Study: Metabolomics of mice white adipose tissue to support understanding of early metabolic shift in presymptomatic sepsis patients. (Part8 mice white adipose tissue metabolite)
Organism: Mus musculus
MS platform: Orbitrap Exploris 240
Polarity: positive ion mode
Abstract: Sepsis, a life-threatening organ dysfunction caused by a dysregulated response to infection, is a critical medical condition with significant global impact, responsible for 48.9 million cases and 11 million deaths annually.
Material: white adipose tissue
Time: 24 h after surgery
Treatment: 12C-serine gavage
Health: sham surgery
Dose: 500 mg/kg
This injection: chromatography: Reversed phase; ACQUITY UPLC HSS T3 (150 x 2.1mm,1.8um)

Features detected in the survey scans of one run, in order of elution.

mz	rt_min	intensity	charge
243.195	9.96	1.7e5	-
356.352	9.96	1.4e5	-
614.448	9.96	1.1e5	-
412.379	9.96	1.0e5	-
615.455	9.96	9.2e4	-
237.221	9.96	9.0e4	-
295.225	9.96	7.6e4	-
299.269	9.96	7.4e4	-
356.246	9.96	7.3e4	-
343.296	9.96	6.2e4	-
570.421	9.97	1.3e5	-
230.183	9.97	7.2e4	-
158.962	9.97	6.3e4	-
700.261	9.97	5.5e4	-
526.395	9.98	1.5e5	-
172.170	9.98	9.1e4	-
253.143	9.98	8.3e4	-
237.185	9.98	7.0e4	-
199.133	9.98	6.9e4	-
70.073	9.98	6.5e4	-
480.157	9.99	5.0e5	1
371.101	9.99	4.8e5	1
445.120	9.99	4.4e5	1
297.082	9.99	3.5e5	-
223.064	9.99	3.0e5	-
167.055	9.99	2.0e5	-
482.369	9.99	1.2e5	-
438.342	9.99	1.2e5	-
491.309	9.99	1.1e5	-
397.271	9.99	8.2e4	-
517.778	9.99	7.9e4	-
299.062	9.99	7.5e4	-
207.159	9.99	6.9e4	-
87.084	10.00	2.6e5	-
491.374	10.00	1.2e5	-
98.079	10.00	9.1e4	-
270.279	10.00	7.5e4	-
197.154	10.00	7.4e4	-
289.274	10.00	6.3e4	-
193.122	10.01	9.8e4	-
